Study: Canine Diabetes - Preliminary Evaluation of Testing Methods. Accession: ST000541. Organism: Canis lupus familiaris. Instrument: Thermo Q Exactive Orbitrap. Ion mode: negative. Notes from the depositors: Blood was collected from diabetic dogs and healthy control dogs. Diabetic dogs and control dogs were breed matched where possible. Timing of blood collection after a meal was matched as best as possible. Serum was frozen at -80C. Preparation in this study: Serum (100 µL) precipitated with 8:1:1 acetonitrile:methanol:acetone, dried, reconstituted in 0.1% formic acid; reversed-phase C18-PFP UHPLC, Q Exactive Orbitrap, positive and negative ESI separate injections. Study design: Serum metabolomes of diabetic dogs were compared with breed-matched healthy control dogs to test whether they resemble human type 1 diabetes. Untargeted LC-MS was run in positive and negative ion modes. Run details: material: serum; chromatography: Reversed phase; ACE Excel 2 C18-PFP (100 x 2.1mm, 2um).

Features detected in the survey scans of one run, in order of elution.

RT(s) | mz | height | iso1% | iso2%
48 | 74.9612 | 2.1e5 | - | -
48 | 155.0214 | 2.0e5 | - | -
48 | 111.0198 | 2.0e5 | - | -
48 | 368.0506 | 1.3e5 | - | -
48 | 252.9691 | 1.1e5 | - | -
48 | 194.0101 | 1.1e5 | - | -
48 | 216.9391 | 9.4e4 | - | -
48 | 181.0177 | 9.2e4 | - | -
48 | 132.9465 | 8.9e4 | - | -
48 | 283.1051 | 8.7e4 | - | -
48 | 148.0252 | 8.5e4 | - | -
48 | 178.9834 | 6.7e5 | - | -
48 | 166.0288 | 5.5e5 | - | -
48 | 156.0294 | 2.2e5 | - | -
48 | 89.0096 | 1.9e5 | - | -
48 | 702.2937 | 1.6e5 | - | -
48 | 485.1303 | 1.5e5 | - | -
48 | 468.1359 | 1.0e5 | - | -
48 | 585.2143 | 8.7e4 | - | -
48 | 97.0040 | 6.9e5 | - | -
48 | 351.0573 | 2.3e5 | - | -
48 | 112.0153 | 2.1e5 | - | -
48 | 310.0922 | 2.0e5 | - | -
48 | 181.0606 | 1.2e5 | - | -
48 | 312.0894 | 9.2e4 | - | -
48 | 544.2505 | 8.3e4 | - | -
49 | 140.0100 | 3.7e5 | - | -
49 | 119.9472 | 1.4e5 | - | -
49 | 214.0389 | 1.0e5 | - | -
49 | 149.0092 | 2.6e5 | - | -
49 | 296.0617 | 1.9e5 | - | -
49 | 84.0086 | 1.5e5 | - | -
49 | 209.9611 | 1.2e5 | - | -
49 | 387.0407 | 9.1e4 | - | -
49 | 214.9961 | 4.0e5 | - | -
49 | 202.9693 | 9.3e4 | - | -
49 | 175.0721 | 9.0e4 | - | -
49 | 82.9537 | 7.2e5 | - | -
49 | 178.0398 | 1.3e5 | - | -
49 | 205.0353 | 1.1e5 | - | -
49 | 242.9870 | 9.1e4 | - | -
49 | 140.9127 | 8.9e4 | - | -
49 | 84.9507 | 3.0e5 | - | -
49 | 235.0097 | 2.5e5 | - | -
49 | 228.0643 | 1.7e5 | - | -
49 | 186.0714 | 1.4e5 | - | -
49 | 286.9553 | 1.2e5 | - | -
49 | 168.0337 | 1.2e5 | - | -
49 | 310.1139 | 9.9e4 | - | -
49 | 319.0284 | 9.6e4 | - | -
49 | 326.0914 | 9.3e4 | - | -
50 | 338.0776 | 4.7e5 | 11 | -
50 | 184.0745 | 4.2e5 | - | -
50 | 189.0880 | 2.9e5 | - | -
50 | 194.1032 | 2.7e5 | - | -
50 | 369.0673 | 2.6e5 | - | -
50 | 152.9864 | 2.5e5 | - | -
50 | 300.0396 | 1.8e5 | - | -
50 | 289.0697 | 1.3e5 | - | -
50 | 297.0463 | 4.3e5 | 14 | -
50 | 253.0568 | 3.4e5 | - | -
50 | 310.0778 | 1.1e5 | - | -
50 | 133.0337 | 1.0e5 | - | -
50 | 94.9247 | 6.0e5 | - | -
50 | 163.0614 | 2.1e5 | - | -
50 | 253.0198 | 1.4e5 | - | -
50 | 360.0970 | 1.3e5 | - | -
50 | 168.9346 | 1.3e5 | - | -
50 | 222.9537 | 1.1e5 | - | -
50 | 228.0548 | 8.9e4 | - | -
50 | 344.1018 | 4.1e5 | 14 | -
50 | 114.0196 | 3.9e5 | - | -
50 | 273.1206 | 3.3e5 | - | -
50 | 361.0746 | 2.4e5 | 18 | 25
50 | 319.0799 | 1.2e5 | - | -
50 | 137.9864 | 8.3e4 | - | -
51 | 248.0211 | 4.6e5 | - | -
51 | 78.9853 | 3.0e5 | - | -
51 | 131.0099 | 2.8e5 | - | -
51 | 210.0079 | 1.4e5 | - | -
51 | 318.9918 | 2.6e5 | - | -
51 | 270.0290 | 2.2e5 | - | -
51 | 203.0672 | 1.4e5 | - | -
51 | 236.0231 | 1.0e5 | - | -
51 | 89.0750 | 9.8e4 | - | -
51 | 162.9776 | 8.3e4 | - | -
51 | 292.0108 | 3.4e5 | - | -
51 | 261.0420 | 2.7e5 | - | -
51 | 368.0880 | 1.8e5 | - | -
51 | 340.9737 | 1.4e5 | - | -
51 | 275.0538 | 1.3e5 | - | -
51 | 387.0783 | 1.2e5 | - | -
51 | 299.9629 | 1.1e5 | - | -
51 | 263.9809 | 1.0e5 | - | -
51 | 136.8629 | 9.8e4 | - | -
51 | 190.0356 | 8.8e4 | - | -
51 | 211.0281 | 5.7e5 | 10 | -
51 | 114.0560 | 2.3e5 | - | -
51 | 158.0459 | 1.4e5 | - | -
51 | 115.0401 | 1.1e5 | - | -
51 | 72.9925 | 6.1e5 | - | -
51 | 239.0770 | 1.7e5 | - | -
51 | 239.0411 | 1.6e5 | - | -
51 | 329.0727 | 8.5e4 | - | -
52 | 171.0427 | 1.5e5 | - | -
52 | 345.0606 | 1.4e5 | - | -
52 | 181.0716 | 1.4e5 | - | -
52 | 299.0299 | 1.0e5 | - | -
52 | 259.9858 | 8.5e4 | - | -
52 | 424.9199 | 8.3e4 | - | -
52 | 233.0777 | 4.4e5 | 10 | -
52 | 164.9271 | 4.2e5 | - | -
52 | 312.9425 | 3.9e5 | 8 | -
52 | 232.9746 | 1.2e5 | - | -
52 | 208.9169 | 1.1e5 | - | -
52 | 249.9570 | 1.0e5 | - | -
52 | 271.0089 | 9.7e4 | - | -
52 | 323.0729 | 5.7e5 | 14 | -
52 | 182.0128 | 5.2e5 | 6 | 6
52 | 178.8842 | 2.0e5 | - | -
52 | 317.0391 | 1.3e5 | - | -
52 | 132.9673 | 1.3e5 | - | -
52 | 194.9968 | 3.8e5 | 7 | -
52 | 377.0854 | 3.7e5 | 17 | 36
52 | 387.1143 | 3.6e5 | 15 | -
52 | 127.0149 | 1.5e5 | - | -
52 | 166.9244 | 1.5e5 | - | -
52 | 142.9959 | 1.2e5 | - | -
52 | 143.0462 | 1.2e5 | - | -
52 | 146.0096 | 1.1e5 | - | -
52 | 125.0357 | 9.9e4 | - | -
52 | 341.1084 | 8.5e4 | - | -
52 | 431.1041 | 3.7e5 | 16 | -
52 | 127.0514 | 1.8e5 | - | -
52 | 130.0147 | 1.7e5 | - | -
52 | 233.0252 | 1.5e5 | - | -
53 | 287.0520 | 2.4e5 | 18 | -
53 | 159.0774 | 1.2e5 | - | -
53 | 111.0198 | 8.8e4 | - | -
53 | 216.9921 | 2.9e5 | 8 | -
53 | 222.9356 | 1.0e5 | - | -
53 | 276.0659 | 5.3e5 | 11 | -
53 | 173.0023 | 2.3e5 | - | -
53 | 133.9916 | 9.4e4 | - | -
53 | 177.0040 | 1.0e5 | - | -
53 | 195.8109 | 1.5e5 | - | -
53 | 418.9028 | 1.1e5 | - | -
53 | 149.0025 | 8.7e4 | - | -
54 | 133.0810 | 3.2e5 | - | -
54 | 168.0359 | 1.3e5 | - | -
54 | 181.0618 | 7.0e5 | 8 | -
54 | 198.0496 | 4.6e5 | 7 | -
54 | 166.0388 | 3.4e5 | - | -
54 | 188.0211 | 3.3e5 | - | -
54 | 242.0394 | 1.4e5 | - | -
54 | 260.0199 | 1.1e5 | - | -
54 | 160.0615 | 3.7e5 | 9 | -
54 | 197.8079 | 2.1e5 | - | -
54 | 199.8050 | 1.1e5 | - | -
54 | 91.0587 | 9.3e4 | - | -
54 | 190.0182 | 1.0e5 | - | -
55 | 364.0995 | 1.0e5 | - | -
55 | 312.8826 | 2.2e5 | - | -
55 | 314.8807 | 2.1e5 | - | -
55 | 290.0878 | 1.1e5 | - | -
55 | 310.8815 | 1.0e5 | - | -
55 | 313.8801 | 8.8e4 | - | -
55 | 246.0626 | 8.8e4 | - | -
55 | 243.0275 | 1.4e5 | - | -
55 | 152.9785 | 1.3e5 | - | -
55 | 132.9950 | 1.2e5 | - | -
55 | 145.0982 | 8.7e4 | - | -
55 | 278.0998 | 8.7e4 | - | -
55 | 223.0239 | 7.0e5 | 4 | 34
55 | 148.0286 | 3.5e5 | - | -
55 | 141.0670 | 2.4e5 | 11 | -
55 | 245.0430 | 1.4e5 | - | -
55 | 112.0152 | 1.0e5 | - | -
55 | 150.0241 | 1.3e5 | - | -
55 | 181.0177 | 1.2e5 | - | -
55 | 380.0832 | 9.6e4 | - | -
55 | 130.9986 | 8.9e4 | - | -
55 | 224.0804 | 8.2e4 | - | -
56 | 182.0459 | 5.8e5 | 10 | -
56 | 112.0516 | 4.6e5 | 5 | -
56 | 291.0578 | 1.5e5 | - | -
56 | 291.1675 | 9.8e4 | - | -
56 | 189.1075 | 8.6e4 | - | -
56 | 138.0561 | 1.4e5 | - | -
56 | 241.1307 | 8.8e4 | - | -
56 | 182.0570 | 1.9e5 | - | -
56 | 318.1416 | 1.1e5 | - | -
56 | 452.0661 | 9.2e4 | - | -
56 | 264.1087 | 3.6e5 | 9 | -
56 | 126.0309 | 1.5e5 | - | -
56 | 89.0752 | 1.0e5 | - | -
56 | 164.9863 | 8.7e4 | - | -
57 | 208.9858 | 4.1e5 | 7 | 33
57 | 147.0300 | 3.0e5 | - | -
57 | 274.0908 | 2.4e5 | 11 | -
57 | 357.1797 | 1.6e5 | 18 | 32
57 | 177.0627 | 1.6e5 | - | -
57 | 528.3132 | 1.5e5 | 28 | -
57 | 348.0590 | 1.3e5 | - | -
57 | 264.0617 | 1.2e5 | - | -
57 | 447.1753 | 1.1e5 | - | -
57 | 501.1939 | 6.7e5 | 23 | 6
57 | 142.9986 | 2.0e5 | - | -
57 | 367.2083 | 1.8e5 | 16 | -
57 | 662.2996 | 1.5e5 | - | -
57 | 518.2851 | 1.2e5 | 27 | 34
57 | 175.0248 | 1.1e5 | - | -
57 | 293.0510 | 2.0e5 | 15 | -
57 | 368.0834 | 1.7e5 | 14 | -
57 | 572.3034 | 1.1e5 | 31 | -
57 | 263.0042 | 1.1e5 | - | -
57 | 468.0308 | 9.9e4 | - | -
57 | 318.0804 | 8.9e4 | - | -
57 | 281.0149 | 4.7e5 | 11 | -
57 | 280.1400 | 3.2e5 | 14 | -
57 | 258.0641 | 3.0e5 | 10 | -
57 | 362.0704 | 2.5e5 | 13 | -
57 | 327.1230 | 1.9e5 | 7 | -
57 | 161.0091 | 1.5e5 | - | -
57 | 83.0134 | 1.2e5 | - | -
57 | 99.0086 | 1.7e5 | - | -
57 | 417.1178 | 1.1e5 | 9 | -
58 | 155.0462 | 6.8e5 | 6 | -
58 | 311.0620 | 1.7e5 | 15 | -
58 | 334.1982 | 1.5e5 | 18 | -
58 | 125.0356 | 1.5e5 | - | -
58 | 261.0590 | 8.3e4 | - | -
58 | 247.0629 | 2.1e5 | 11 | -
58 | 217.0461 | 1.2e5 | - | -
58 | 194.0491 | 1.8e5 | - | -
58 | 231.0121 | 1.6e5 | - | -
58 | 277.9950 | 1.2e5 | - | -
58 | 226.9963 | 4.9e5 | - | -
58 | 176.9935 | 1.4e5 | - | -
58 | 89.0111 | 1.4e5 | - | -
58 | 285.0703 | 9.9e4 | - | -
58 | 231.0516 | 8.9e4 | - | -
58 | 241.0805 | 2.2e5 | 11 | -
59 | 102.0194 | 5.2e5 | 4 | -
59 | 188.0022 | 1.7e5 | - | -
59 | 307.0535 | 1.3e5 | - | -
59 | 278.0627 | 1.0e5 | - | -
59 | 253.0344 | 1.0e5 | - | -
59 | 188.0675 | 1.4e5 | - | -
59 | 100.9879 | 1.2e5 | - | -
59 | 189.0042 | 1.2e5 | - | -
60 | 197.8079 | 4.1e5 | - | -
60 | 187.0224 | 2.3e5 | - | -
60 | 199.8050 | 1.8e5 | - | -
60 | 124.0075 | 1.3e5 | - | -
60 | 280.1037 | 1.3e5 | 14 | -
60 | 195.8109 | 3.1e5 | - | -
60 | 89.0097 | 1.6e5 | - | -
60 | 180.8996 | 8.4e4 | - | -
60 | 201.1356 | 6.1e5 | 8 | -
60 | 84.9903 | 1.5e5 | - | -
60 | 89.0750 | 8.7e4 | - | -
61 | 201.0265 | 7.2e5 | 6 | -
61 | 291.0217 | 4.8e5 | 8 | 4
61 | 88.8991 | 8.6e4 | - | -
61 | 158.0206 | 5.5e5 | 5 | -
61 | 115.0149 | 4.5e5 | - | -
61 | 118.0509 | 2.7e5 | - | -
61 | 174.0407 | 8.3e4 | - | -
61 | 256.9907 | 3.8e5 | 7 | -
61 | 135.9709 | 1.6e5 | - | -
61 | 190.0721 | 8.8e4 | - | -
62 | 171.0412 | 9.9e4 | - | -
62 | 239.0771 | 6.3e5 | 11 | -
62 | 229.0481 | 2.1e5 | - | -
62 | 146.9386 | 1.8e5 | - | -
62 | 199.0108 | 1.6e5 | - | -
62 | 185.0567 | 1.0e5 | - | -
62 | 225.1244 | 1.7e5 | 15 | -
62 | 317.1100 | 1.4e5 | 15 | -
63 | 156.9754 | 6.3e5 | - | -
63 | 126.0197 | 4.9e5 | 7 | -
63 | 227.1149 | 2.3e5 | 13 | -
63 | 234.0256 | 1.5e5 | - | -
63 | 256.0073 | 8.6e4 | - | -
63 | 115.0036 | 3.8e5 | - | -
63 | 190.9284 | 2.7e5 | - | -
63 | 164.9473 | 9.6e4 | - | -
63 | 244.9914 | 1.9e5 | - | -
63 | 264.9653 | 1.2e5 | - | -
64 | 260.0885 | 1.6e5 | 12 | -
64 | 128.0102 | 8.9e4 | - | -
64 | 298.9168 | 1.6e5 | 18 | -
64 | 204.9796 | 1.2e5 | - | -
64 | 198.9363 | 1.3e5 | - | -
64 | 304.0784 | 8.5e4 | - | -
64 | 394.0736 | 8.3e4 | - | -
64 | 152.9959 | 2.7e5 | - | -
64 | 100.9879 | 1.2e5 | - | -
65 | 163.0248 | 7.1e5 | - | -
65 | 293.0812 | 2.0e5 | 10 | -
65 | 222.0076 | 1.3e5 | - | -
65 | 164.9837 | 1.0e5 | - | -
65 | 79.9565 | 9.6e4 | - | -
65 | 263.0517 | 9.5e4 | - | -
65 | 154.9926 | 9.3e4 | - | -
65 | 236.9685 | 3.5e5 | - | -
65 | 139.0513 | 2.7e5 | 4 | -
65 | 125.9907 | 1.0e5 | - | -
65 | 196.0727 | 4.2e5 | 11 | -
65 | 192.9787 | 1.8e5 | - | -
65 | 418.9028 | 1.4e5 | 9 | -
65 | 225.0439 | 3.1e5 | - | -
65 | 247.0933 | 1.1e5 | - | -
65 | 240.9277 | 1.0e5 | - | -
65 | 182.9499 | 9.1e4 | - | -
66 | 310.8813 | 8.4e4 | - | -
66 | 215.0152 | 3.6e5 | - | -
66 | 191.0197 | 3.3e5 | 8 | -
66 | 312.8823 | 1.9e5 | - | -
66 | 217.0117 | 1.4e5 | 9 | -
66 | 96.0088 | 9.6e4 | - | -
66 | 175.0247 | 3.2e5 | - | -
66 | 131.0350 | 2.9e5 | 7 | -
66 | 114.0196 | 2.7e5 | - | -
66 | 246.0294 | 2.5e5 | 9 | -
66 | 172.9405 | 1.9e5 | - | -
66 | 134.8653 | 1.1e5 | - | -
66 | 132.8679 | 1.0e5 | - | -
66 | 88.8988 | 8.7e4 | - | -
67 | 146.9611 | 2.5e5 | - | -
67 | 314.8803 | 1.7e5 | - | -
67 | 242.9434 | 1.7e5 | - | -
67 | 89.0753 | 1.2e5 | - | -
67 | 168.9813 | 1.2e5 | - | -
67 | 97.0039 | 1.1e5 | - | -
67 | 251.9730 | 9.3e4 | - | -
67 | 170.8708 | 8.9e4 | - | -
67 | 311.8829 | 8.7e4 | - | -
67 | 164.8360 | 4.4e5 | - | -
67 | 218.9458 | 3.7e5 | - | -
67 | 262.0017 | 3.2e5 | 10 | -
67 | 132.9950 | 2.1e5 | - | -
67 | 152.9861 | 9.3e4 | - | -
67 | 210.9721 | 9.2e4 | - | -
67 | 158.8467 | 9.1e4 | - | -
67 | 148.9545 | 2.4e5 | - | -
67 | 275.0383 | 1.1e5 | - | -
67 | 160.0614 | 2.0e5 | - | -
67 | 187.0354 | 1.1e5 | - | -
67 | 89.0099 | 1.9e5 | - | -
67 | 233.0276 | 1.3e5 | - | -
67 | 226.9782 | 1.3e5 | - | -
68 | 250.9862 | 1.1e5 | - | -
68 | 293.0488 | 9.3e4 | - | -
68 | 193.0174 | 3.1e5 | 7 | 3
68 | 180.9733 | 2.3e5 | - | -
68 | 248.9602 | 2.3e5 | - | -
68 | 255.0095 | 8.3e4 | - | -
68 | 187.0223 | 2.9e5 | 8 | -
68 | 231.0121 | 2.0e5 | - | -
68 | 176.9934 | 1.3e5 | - | -
68 | 248.9926 | 1.1e5 | - | -
68 | 145.0618 | 1.3e5 | - | -
69 | 159.0047 | 9.1e4 | - | -
69 | 130.0509 | 2.5e5 | 8 | -
69 | 308.0733 | 1.5e5 | - | -
69 | 115.0400 | 1.5e5 | - | -
69 | 163.0612 | 1.2e5 | - | -
69 | 198.9363 | 1.0e5 | - | -
69 | 155.0098 | 4.7e5 | - | -
69 | 203.0672 | 1.6e5 | - | -
70 | 111.0199 | 1.9e5 | - | -
70 | 208.9538 | 9.5e4 | - | -
70 | 240.0990 | 9.9e4 | - | -
70 | 334.9210 | 8.4e4 | - | -
70 | 236.0596 | 1.7e5 | - | -
70 | 158.0457 | 1.7e5 | - | -
70 | 224.9991 | 1.5e5 | - | -
71 | 235.0388 | 3.3e5 | - | -
71 | 146.0458 | 3.1e5 | - | -
71 | 161.0091 | 2.3e5 | - | -
71 | 278.1244 | 1.3e5 | - | -
71 | 178.9203 | 9.9e4 | - | -
71 | 174.0883 | 8.7e4 | - | -
71 | 88.9352 | 7.1e5 | - | -
71 | 129.0168 | 5.9e5 | - | -
71 | 306.9981 | 2.6e5 | - | -
71 | 269.0877 | 2.4e5 | - | -
71 | 88.9658 | 2.4e5 | - | -
71 | 71.0131 | 2.6e5 | - | -
71 | 323.0069 | 9.6e4 | - | -
71 | 232.9389 | 2.6e5 | - | -
71 | 375.0220 | 1.5e5 | - | -
71 | 84.0087 | 1.4e5 | - | -
71 | 74.0241 | 1.2e5 | - | -
71 | 93.0076 | 1.2e5 | - | -
71 | 148.9798 | 3.1e5 | - | -
71 | 306.9615 | 2.2e5 | - | -
72 | 262.9719 | 4.5e5 | - | -
